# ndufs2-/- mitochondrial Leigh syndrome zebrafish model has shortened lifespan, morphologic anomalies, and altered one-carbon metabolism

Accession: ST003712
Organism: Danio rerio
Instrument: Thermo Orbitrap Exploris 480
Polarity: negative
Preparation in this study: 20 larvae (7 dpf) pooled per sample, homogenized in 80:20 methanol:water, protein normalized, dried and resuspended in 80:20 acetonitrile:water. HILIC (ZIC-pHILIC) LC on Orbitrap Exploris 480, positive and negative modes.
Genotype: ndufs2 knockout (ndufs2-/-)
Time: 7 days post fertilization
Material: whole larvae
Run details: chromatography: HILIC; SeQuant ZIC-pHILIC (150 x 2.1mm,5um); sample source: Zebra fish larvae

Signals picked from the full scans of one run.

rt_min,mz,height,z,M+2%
6.97,129.039,2.3e5,-,-
6.97,308.099,2.1e5,-,-
6.97,185.969,1.6e5,-,-
6.97,111.057,1.4e5,-,-
6.99,214.066,8.8e5,-,-
6.99,204.005,3.6e5,-,-
6.99,231.024,2.6e5,-,-
6.99,297.046,1.9e5,-,-
6.99,315.082,1.9e5,-,-
6.99,294.002,1.5e5,-,-
7.02,173.010,1.1e6,-,-
7.02,338.110,5.6e5,-,-
7.02,320.063,5.4e5,-,-
7.02,168.078,4.1e5,-,-
7.02,293.115,2.5e5,-,-
7.02,154.948,2.3e5,-,-
7.02,184.060,1.9e5,-,-
7.02,196.048,1.7e5,-,-
7.04,254.016,1.4e6,-,-
7.04,142.999,1.3e6,-,-
7.04,172.958,1.1e6,-,-
7.04,171.067,1.1e6,-,-
7.04,217.049,8.5e5,-,-
7.04,208.935,8.5e5,-,-
7.04,181.072,8.0e5,-,-
7.04,152.996,6.7e5,-,-
7.04,201.041,5.6e5,-,-
7.04,210.983,5.2e5,-,-
7.04,210.932,3.8e5,-,-
7.04,192.088,3.4e5,-,-
7.04,236.005,3.0e5,-,-
7.04,219.046,2.9e5,-,-
7.04,205.083,2.8e5,-,-
7.04,253.051,2.6e5,-,-
7.04,206.067,2.3e5,-,-
7.04,300.040,1.9e5,-,-
7.04,232.925,1.8e5,-,-
7.04,286.913,1.7e5,-,-
7.04,170.997,1.6e5,-,-
7.04,279.099,1.5e5,-,-
7.04,423.572,1.5e5,-,-
7.06,173.093,1.2e6,-,-
7.06,310.097,8.1e5,1,-
7.06,294.084,4.2e5,-,-
7.06,99.007,2.0e5,-,-
7.06,100.004,1.6e5,-,-
7.09,111.020,4.4e5,-,-
7.09,403.074,2.4e5,-,-
7.09,221.067,1.8e5,-,-
7.09,258.035,1.6e5,-,-
7.11,209.034,2.0e6,-,-
7.11,171.067,1.9e6,1,-
7.11,253.071,1.6e6,-,-
7.11,287.125,1.3e6,-,-
7.11,252.078,7.4e5,-,-
7.11,369.103,5.8e5,-,-
7.11,132.031,3.6e5,-,-
7.11,350.051,2.4e5,-,-
7.11,337.052,1.9e5,-,-
7.11,232.094,1.7e5,-,-
7.11,185.057,1.7e5,-,-
7.11,506.079,1.6e5,-,-
7.11,159.067,1.6e5,-,-
7.11,347.022,1.5e5,-,-
7.11,233.013,1.4e5,-,-
7.14,236.053,1.2e6,-,-
7.14,347.074,6.7e5,-,-
7.14,181.029,5.6e5,-,-
7.14,265.148,5.5e5,-,-
7.14,365.084,5.2e5,-,-
7.14,739.158,4.9e5,-,-
7.14,278.089,1.6e5,-,-
7.14,272.983,1.6e5,-,-
7.14,311.169,1.5e5,-,-
7.14,356.048,1.4e5,-,-
7.16,448.121,1.9e6,1,-
7.16,426.139,1.7e6,1,-
7.16,103.040,1.5e6,-,-
7.16,105.020,1.5e6,-,-
7.16,334.078,1.1e6,1,-
7.16,174.054,1.1e6,-,-
7.16,173.059,1.0e6,1,-
7.16,145.062,9.4e5,-,-
7.16,215.033,7.3e5,-,-
7.16,192.052,6.7e5,-,-
7.16,255.060,6.5e5,-,-
7.16,723.184,6.4e5,1,-
7.16,818.175,5.2e5,1,-
7.16,207.040,5.2e5,-,-
7.16,175.073,4.5e5,-,-
7.16,506.153,4.0e5,-,-
7.16,195.039,3.4e5,-,-
7.16,129.067,3.2e5,-,-
7.16,101.072,2.5e5,-,-
7.16,325.185,2.3e5,-,-
7.16,305.082,2.3e5,-,-
7.16,272.126,2.2e5,-,-
7.16,385.077,2.2e5,-,-
7.16,302.136,2.1e5,-,-
7.16,413.142,2.1e5,-,-
7.16,780.220,2.0e5,-,-
7.16,446.098,1.7e5,-,-
7.16,622.172,1.6e5,-,-
7.16,644.167,1.5e5,-,-
7.16,797.117,1.5e5,-,-
7.18,131.046,1.7e6,1,-
7.18,543.112,1.3e6,1,-
7.18,173.060,7.5e5,1,-
7.18,802.201,7.3e5,1,-
7.18,119.035,6.4e5,-,-
7.18,173.060,5.7e5,-,-
7.18,464.095,4.7e5,-,-
7.18,209.045,2.6e5,-,-
7.18,146.025,2.5e5,-,-
7.18,288.129,2.3e5,-,-
7.18,213.050,2.0e5,-,-
7.18,327.093,1.9e5,-,-
7.18,271.034,1.8e5,-,-
7.18,136.991,1.6e5,-,-
7.18,406.110,1.5e5,-,-
7.18,173.051,1.4e5,-,-
7.21,784.151,1.1e6,1,-
7.21,252.983,9.2e5,-,-
7.21,348.088,3.4e5,-,-
7.21,180.053,1.5e5,-,-
7.21,221.082,1.5e5,-,-
7.21,215.093,1.5e5,-,-
7.21,252.067,1.4e5,-,-
7.23,254.981,1.0e6,-,-
7.23,217.030,7.2e5,-,-
7.23,80.917,6.2e5,-,-
7.23,200.024,6.0e5,-,-
7.23,212.024,5.3e5,-,-
7.23,270.946,5.0e5,-,-
7.23,231.016,4.3e5,-,-
7.23,164.039,4.3e5,-,-
7.23,456.211,2.5e5,-,-
7.23,353.121,1.7e5,-,-
7.23,255.197,1.5e5,-,-
7.23,183.030,1.4e5,-,-
7.25,187.098,2.2e6,1,-
7.25,310.033,2.0e6,1,33
7.25,253.071,1.4e6,-,-
7.25,275.054,1.4e6,1,51
7.25,189.041,6.6e5,-,-
7.25,333.999,4.7e5,-,-
7.25,272.944,4.7e5,-,-
7.25,94.981,4.7e5,-,-
7.25,383.115,3.8e5,-,-
7.25,332.001,3.7e5,-,-
7.25,601.070,3.0e5,-,-
7.25,252.081,2.7e5,-,-
7.25,285.272,2.3e5,-,-
7.25,257.240,2.1e5,-,-
7.25,224.041,2.0e5,-,-
7.25,160.028,1.6e5,-,-
7.25,328.004,1.6e5,-,-
7.25,391.572,1.5e5,-,-
7.25,341.220,1.4e5,-,-
7.28,288.051,1.4e6,-,-
7.28,326.007,6.3e5,-,-
7.28,290.048,5.6e5,-,-
7.28,88.004,3.7e5,-,-
7.28,432.138,3.4e5,-,-
7.28,367.992,3.0e5,-,-
7.28,206.031,2.5e5,-,-
7.28,239.078,2.2e5,-,-
7.30,208.935,1.7e6,-,-
7.30,259.130,1.1e6,1,-
7.30,330.060,1.1e6,-,-
7.30,250.059,1.0e6,-,-
7.30,249.127,9.0e5,-,-
7.30,234.062,8.2e5,-,-
7.30,92.928,8.1e5,-,-
7.30,210.932,6.8e5,-,-
7.30,367.106,6.6e5,-,-
7.30,263.094,6.2e5,-,-
7.30,154.026,6.1e5,-,-
7.30,323.080,5.6e5,-,-
7.30,174.041,5.2e5,-,-
7.30,211.084,5.0e5,-,-
7.30,179.059,4.3e5,-,-
7.30,246.099,3.7e5,-,-
7.30,235.094,3.6e5,-,-
7.30,112.988,3.4e5,-,-
7.30,283.069,2.8e5,-,-
7.30,161.057,2.8e5,-,-
7.30,220.083,2.3e5,-,-
7.30,217.049,2.3e5,-,-
7.30,110.899,2.1e5,-,-
7.30,388.111,2.0e5,-,-
7.30,226.040,1.9e5,-,-
7.30,262.094,1.9e5,-,-
7.30,266.104,1.8e5,-,-
7.30,302.018,1.8e5,-,-
7.30,209.935,1.5e5,-,-
7.32,273.110,2.0e6,1,-
7.32,208.986,2.0e6,-,-
7.32,142.999,1.4e6,1,-
7.32,307.120,1.4e6,-,-
7.32,161.046,7.6e5,-,-
7.32,197.046,6.8e5,-,-
7.32,205.036,6.6e5,-,-
7.32,111.009,6.2e5,-,-
7.32,287.053,5.8e5,-,-
7.32,301.058,5.7e5,-,-
7.32,354.033,4.4e5,-,-
7.32,318.097,3.6e5,-,-
7.32,332.057,3.3e5,-,-
7.32,206.067,3.1e5,-,-
7.32,248.946,2.4e5,-,-
7.32,248.130,2.3e5,-,-
7.32,151.040,2.2e5,-,-
7.32,269.071,2.1e5,-,-
7.32,317.032,2.1e5,-,-
7.32,114.020,2.0e5,-,-
7.32,159.041,2.0e5,-,-
7.32,246.948,1.8e5,-,-
7.35,347.085,1.9e6,-,-
7.35,188.021,8.9e5,-,-
7.35,895.320,3.5e5,-,-
7.35,180.091,2.9e5,-,-
7.35,324.094,2.1e5,-,-
7.35,279.076,2.0e5,-,-
7.35,196.000,1.7e5,-,-
7.35,413.103,1.6e5,-,-
7.37,120.067,7.1e5,-,-
7.37,212.066,4.3e5,-,-
7.37,232.065,2.7e5,-,-
7.37,233.078,2.6e5,-,-
7.37,217.109,2.5e5,-,-
7.40,166.014,1.9e6,1,-
7.40,124.015,1.5e6,-,-
7.40,238.094,9.4e5,-,-
7.40,171.030,8.3e5,-,-
7.40,149.072,5.0e5,-,-
7.40,88.041,4.8e5,-,-
7.40,226.013,4.6e5,-,-
7.40,190.018,3.3e5,-,-
7.40,230.017,2.9e5,-,-
7.40,1083.527,2.6e5,-,-
7.40,223.985,2.0e5,-,-
7.40,299.088,1.8e5,-,-
7.40,284.126,1.7e5,-,-
7.40,251.137,1.5e5,-,-
7.42,165.041,1.6e6,-,-
7.42,168.036,1.6e6,-,-
7.42,303.059,1.5e6,-,-
7.42,149.046,1.4e6,-,-
7.42,165.006,1.3e6,-,-
7.42,690.318,1.1e6,1,47
7.42,189.088,9.9e5,-,-
7.42,559.248,7.0e5,-,-
7.42,261.132,7.0e5,-,-
7.42,465.137,6.4e5,-,-
7.42,310.079,6.1e5,-,-
7.42,131.060,5.4e5,-,-
7.42,131.046,5.3e5,-,-
7.42,204.995,4.6e5,-,-
7.42,203.995,4.4e5,-,-
7.42,226.977,4.1e5,-,-
7.42,320.073,3.6e5,-,-
7.42,821.388,3.2e5,-,-
7.42,97.029,2.5e5,-,-
7.42,554.212,2.4e5,-,-
7.44,185.046,2.2e6,-,-
7.44,357.032,1.6e6,-,-
7.44,202.998,1.5e6,-,-
7.44,316.117,1.1e6,-,-
7.44,224.980,1.1e6,-,-
7.44,191.068,9.4e5,-,-
7.44,279.005,6.5e5,-,-
7.44,387.166,5.3e5,-,-
7.44,333.070,4.8e5,-,-
7.44,424.125,4.3e5,-,-
7.44,146.063,4.0e5,-,-
7.44,162.023,2.7e5,-,-
7.44,299.102,2.2e5,-,-
7.44,822.370,2.1e5,-,-
7.47,292.073,1.9e6,-,-
7.47,391.106,1.6e6,-,-
7.47,167.025,1.0e6,-,-
7.47,346.083,9.6e5,-,-
7.47,413.072,5.7e5,-,-
7.47,390.110,3.8e5,-,-
7.47,240.954,3.0e5,-,-
7.47,182.032,3.0e5,-,-
7.49,103.040,1.3e6,-,-
7.49,239.115,7.4e5,-,-
7.49,322.091,6.0e5,-,-
7.49,376.137,3.7e5,-,-
7.49,211.002,3.5e5,-,-
7.51,137.036,1.4e6,-,-
7.51,417.113,1.0e6,-,-
7.51,371.085,9.6e5,-,-
7.51,294.070,7.4e5,-,-
7.51,143.035,6.6e5,-,-
7.51,190.039,6.6e5,-,-
7.51,93.046,6.6e5,-,-
7.51,365.052,6.1e5,-,-
7.51,89.038,4.0e5,-,-
7.51,282.252,3.0e5,-,-
7.54,330.101,1.7e6,-,-
7.54,109.030,1.5e6,-,-
7.54,292.073,1.5e6,-,-
7.54,155.060,1.4e6,-,-
7.54,140.012,1.2e6,-,-
7.54,136.052,9.3e5,-,-
7.54,141.056,9.2e5,-,-
7.54,212.021,9.1e5,-,-
7.54,123.009,8.9e5,-,-
7.54,154.065,8.6e5,-,-
7.54,552.140,6.8e5,-,-
7.54,115.004,6.8e5,-,-
7.54,110.976,6.0e5,-,-
7.54,179.034,5.2e5,-,-
7.54,110.073,5.2e5,-,-
7.54,139.004,3.7e5,-,-
7.54,96.022,3.5e5,-,-
7.54,119.048,3.1e5,-,-
7.54,270.110,3.0e5,-,-
7.54,367.047,2.1e5,-,-
7.56,239.033,2.1e6,-,-
7.56,145.051,1.9e6,-,-
7.56,274.070,1.7e6,-,-
7.56,261.015,1.5e6,-,-
7.56,85.030,1.2e6,-,-
7.56,95.014,1.2e6,-,-
7.56,125.025,1.1e6,-,-
7.56,170.022,1.1e6,-,-
7.56,214.014,9.6e5,-,-
7.56,415.096,9.1e5,-,-
7.56,154.060,8.4e5,-,-
7.56,203.260,7.7e5,-,-
7.56,94.925,7.5e5,-,-
7.56,263.012,6.9e5,-,-
7.56,329.105,5.7e5,-,-
7.56,83.050,5.3e5,-,-
7.56,87.045,4.3e5,-,-
7.56,157.051,4.2e5,-,-
7.56,108.902,4.1e5,-,-
7.56,154.088,2.2e5,-,-
7.59,97.030,2.2e6,-,-
7.59,201.041,1.1e6,-,-
7.59,527.054,1.0e6,-,-
7.59,169.015,9.3e5,-,-
7.59,226.777,7.8e5,-,-
7.59,241.030,7.6e5,-,-
7.59,173.046,7.1e5,-,-
7.59,407.120,6.5e5,-,-
7.59,199.025,5.9e5,-,-
7.59,183.030,4.4e5,-,-
7.59,450.076,4.0e5,-,-
7.59,126.032,3.2e5,-,-
7.61,203.050,1.7e6,-,-
7.61,181.966,1.3e6,-,-
7.61,152.012,5.8e5,-,-
7.61,1059.546,4.9e5,-,-
7.61,187.025,3.7e5,-,-
7.61,257.240,2.4e5,-,-
7.63,251.055,1.4e6,-,-
7.63,328.071,1.4e6,-,-
7.63,303.052,1.1e6,-,-
7.63,229.053,1.0e6,-,-
7.63,279.077,7.2e5,-,-
7.63,139.004,6.1e5,-,-
7.63,183.963,5.4e5,-,-
7.63,141.020,5.3e5,-,-
7.63,249.059,5.0e5,-,-
7.63,290.089,3.9e5,-,-
7.66,433.114,1.0e6,-,-
7.66,413.135,8.8e5,-,-
7.66,521.034,8.1e5,-,-
7.66,415.097,6.3e5,-,-
7.66,630.122,4.9e5,-,-
7.66,306.034,4.9e5,-,-
7.66,880.152,3.6e5,-,-
7.66,396.007,3.2e5,-,-
7.66,352.122,2.7e5,-,-
7.66,1124.628,1.9e5,-,-
7.68,874.097,1.9e6,1,30
7.68,624.067,1.8e6,-,-
7.68,999.112,9.1e5,-,-
7.68,347.080,7.1e5,-,-
7.68,1001.107,5.5e5,-,-
7.68,273.000,5.4e5,-,-
7.68,771.064,5.0e5,-,-
7.68,626.063,3.5e5,-,-
7.68,1021.094,3.5e5,-,-
7.68,300.121,2.6e5,-,-
7.68,417.323,2.2e5,-,-
7.68,105.020,1.8e5,-,-
7.71,307.031,1.5e6,-,-
7.71,125.007,1.4e6,-,-
7.71,125.005,6.6e5,-,-
7.71,1124.127,5.9e5,-,-
7.71,250.022,4.9e5,-,-
7.71,327.037,4.1e5,-,-
7.71,183.963,3.9e5,-,-
7.71,896.079,3.5e5,-,-
